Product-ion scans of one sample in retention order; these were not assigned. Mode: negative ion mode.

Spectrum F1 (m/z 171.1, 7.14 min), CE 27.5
strong (>30%): 171.1 127.1
medium (5-30%): 153.1 128.0
weak (<5%): 152.0 141.2 125.0 111.9 109.0 97.9 87.1 80.9 72.9

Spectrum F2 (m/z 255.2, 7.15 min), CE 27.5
strong (>30%): 255.2 236.8
medium (5-30%): 246.9 245.9 245.3 241.0 238.0 234.1
weak (<5%): 210.9 176.2 137.0

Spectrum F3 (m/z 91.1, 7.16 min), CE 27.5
strong (>30%): 91.0
medium (5-30%): 71.0
weak (<5%): 89.0 59.0

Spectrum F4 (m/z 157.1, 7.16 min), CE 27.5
strong (>30%): 157.1
medium (5-30%): 139.0 113.0
weak (<5%): 139.8 128.1 127.1 126.0 113.9 112.1 102.0 101.1 71.0

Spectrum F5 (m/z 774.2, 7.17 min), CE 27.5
strong (>30%): 768.9 755.4 734.5 684.2 654.9
medium (5-30%): 757.0 729.3 725.7 696.8

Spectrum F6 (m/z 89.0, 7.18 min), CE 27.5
strong (>30%): 89.0
medium (5-30%): 88.2

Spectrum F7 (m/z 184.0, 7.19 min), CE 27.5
strong (>30%): 165.1 139.0 89.0
medium (5-30%): 167.8 167.2 166.1 155.2 154.0 147.0 141.2 140.1 109.2 100.9 96.9 83.2 57.1
weak (<5%): 121.2 85.9

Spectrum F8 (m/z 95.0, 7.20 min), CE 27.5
strong (>30%): 94.9
medium (5-30%): 94.2

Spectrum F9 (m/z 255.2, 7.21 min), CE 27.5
strong (>30%): 255.1 237.1
medium (5-30%): 246.9 245.7 238.1 236.3 211.1 197.0
weak (<5%): 232.8

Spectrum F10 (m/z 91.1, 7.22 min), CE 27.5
strong (>30%): 91.0
medium (5-30%): 70.9 59.0
weak (<5%): 89.0 75.0 61.0

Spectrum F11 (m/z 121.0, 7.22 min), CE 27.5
strong (>30%): 121.0
weak (<5%): 93.0 77.0 75.9

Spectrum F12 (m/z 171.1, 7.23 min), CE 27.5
strong (>30%): 171.1
medium (5-30%): 153.1 126.9
weak (<5%): 154.3 152.0 143.0 138.8 134.8 127.9 125.0 109.1 100.1 97.0

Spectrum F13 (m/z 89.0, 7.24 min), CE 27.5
strong (>30%): 88.9
weak (<5%): 87.1

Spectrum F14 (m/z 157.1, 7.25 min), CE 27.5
strong (>30%): 157.1
medium (5-30%): 139.1 113.0
weak (<5%): 138.0 129.1 128.0 123.1 112.2 111.1 100.9 95.0

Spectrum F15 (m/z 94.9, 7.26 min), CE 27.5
strong (>30%): 94.9
medium (5-30%): 94.1

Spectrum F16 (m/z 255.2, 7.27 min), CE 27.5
strong (>30%): 236.7
medium (5-30%): 255.3 246.1 238.0 233.1 232.0 210.9 192.2 111.7
weak (<5%): 225.4 199.1

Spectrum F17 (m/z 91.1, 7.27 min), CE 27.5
strong (>30%): 91.0
medium (5-30%): 88.9 70.9 59.0

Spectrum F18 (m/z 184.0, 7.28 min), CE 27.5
strong (>30%): 167.2 164.9 140.1 139.0 100.9 89.0
medium (5-30%): 184.2 166.0 155.2 153.4 151.1 147.3 141.1 138.1 137.2 123.1 121.1 109.1

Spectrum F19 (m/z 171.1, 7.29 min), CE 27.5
strong (>30%): 171.0
medium (5-30%): 153.0 127.1 125.2
weak (<5%): 154.0 151.8 144.1 142.0 139.9 139.1 135.1 126.0 123.1 112.0 109.0 99.1

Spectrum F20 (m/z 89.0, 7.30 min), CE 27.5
strong (>30%): 88.9
weak (<5%): 71.0

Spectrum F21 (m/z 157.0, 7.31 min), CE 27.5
strong (>30%): 157.1
medium (5-30%): 139.0 112.9
weak (<5%): 140.3 138.0 128.9 127.9 113.8 111.9 110.9 102.0 101.0 99.0 75.9 59.0

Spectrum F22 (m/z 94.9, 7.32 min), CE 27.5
strong (>30%): 95.0
medium (5-30%): 94.2

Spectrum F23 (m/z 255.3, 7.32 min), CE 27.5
strong (>30%): 255.1 236.8
medium (5-30%): 246.9 141.0
weak (<5%): 246.0 237.9 193.1

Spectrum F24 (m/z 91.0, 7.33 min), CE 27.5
strong (>30%): 91.0
medium (5-30%): 70.9 59.0
weak (<5%): 88.9

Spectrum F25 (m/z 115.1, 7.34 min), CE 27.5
strong (>30%): 115.0
weak (<5%): 97.1 70.9 58.9

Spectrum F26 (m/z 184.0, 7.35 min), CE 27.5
strong (>30%): 164.9 139.1 89.0
medium (5-30%): 155.3 153.1 140.9 139.9 108.6 101.0 69.2
weak (<5%): 165.9 137.2 123.9 120.9 112.0 96.9 73.1 57.1

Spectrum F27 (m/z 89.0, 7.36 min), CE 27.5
strong (>30%): 88.9
weak (<5%): 71.0

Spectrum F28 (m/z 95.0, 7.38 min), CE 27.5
strong (>30%): 94.9

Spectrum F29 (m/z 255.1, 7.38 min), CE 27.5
strong (>30%): 255.3 236.9 236.0
medium (5-30%): 246.3 237.9 233.0 225.7 219.0 211.0 179.1
weak (<5%): 247.0 244.9 227.0 210.3 183.1 180.2

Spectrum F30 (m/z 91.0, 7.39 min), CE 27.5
strong (>30%): 90.9
medium (5-30%): 71.1 59.0
weak (<5%): 88.9

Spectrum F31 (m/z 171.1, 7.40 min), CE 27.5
strong (>30%): 171.1 127.0
medium (5-30%): 153.1
weak (<5%): 154.1 152.0 129.2 125.9 124.8 113.1 109.1 99.1

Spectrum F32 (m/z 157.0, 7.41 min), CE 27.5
strong (>30%): 157.1
medium (5-30%): 139.2 113.0
weak (<5%): 138.1 128.1 116.9 111.0 97.1 94.5 85.1 73.2

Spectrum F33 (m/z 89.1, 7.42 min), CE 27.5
strong (>30%): 88.9
weak (<5%): 58.9

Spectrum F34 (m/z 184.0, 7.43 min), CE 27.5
strong (>30%): 164.9 139.1 89.0
medium (5-30%): 165.8 157.0 156.4 155.1 141.1 140.0 125.2 110.1 109.0 102.1 101.1 97.1 94.0 73.1 69.1

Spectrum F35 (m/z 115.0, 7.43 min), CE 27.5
strong (>30%): 115.0
weak (<5%): 96.9 71.0

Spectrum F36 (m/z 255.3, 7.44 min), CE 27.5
strong (>30%): 255.4 237.1 235.8
medium (5-30%): 245.9 238.1 211.2
weak (<5%): 246.9 244.9 233.0 177.3 112.8

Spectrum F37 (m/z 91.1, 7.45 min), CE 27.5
strong (>30%): 91.0
medium (5-30%): 71.0 58.9
weak (<5%): 88.9

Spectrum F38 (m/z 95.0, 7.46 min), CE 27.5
strong (>30%): 95.0
medium (5-30%): 94.2

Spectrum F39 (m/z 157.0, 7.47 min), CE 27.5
strong (>30%): 157.0
medium (5-30%): 138.7 113.1
weak (<5%): 116.9 114.2 101.0 94.9 71.0

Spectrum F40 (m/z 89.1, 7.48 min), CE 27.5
strong (>30%): 88.9
weak (<5%): 70.9

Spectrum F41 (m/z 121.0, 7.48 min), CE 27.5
strong (>30%): 121.0
weak (<5%): 76.9

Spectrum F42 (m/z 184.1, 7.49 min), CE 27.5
strong (>30%): 164.8 141.0 138.9 124.1 88.9
medium (5-30%): 167.0 165.6 156.3 155.0 153.2 147.2 139.9 133.1 123.0 101.1 98.2 93.0 91.9

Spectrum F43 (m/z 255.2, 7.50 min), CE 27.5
strong (>30%): 237.0
medium (5-30%): 255.3 247.0 245.8 242.9 237.9 235.9 232.2 211.1
weak (<5%): 183.3 112.8

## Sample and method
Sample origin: Rattus norvegicus
Acquired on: Thermo Q Exactive Orbitrap
Preparation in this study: Brain hemisphere flash frozen in liquid nitrogen; reversed phase ACE Excel 2 C18-PFP column (100 x 2.1 mm, 2 um); Thermo Q Exactive Orbitrap, positive and negative modes.
Study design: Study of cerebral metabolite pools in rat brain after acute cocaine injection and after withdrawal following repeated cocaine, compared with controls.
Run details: material: brain tissue; method: negative mode, reversed phase C18-PFP; chromatography: Reversed phase; ACE Excel 2 C18-PFP (100 x 2.1mm, 2um)
Dataset: Cocaine administration and withdrawal
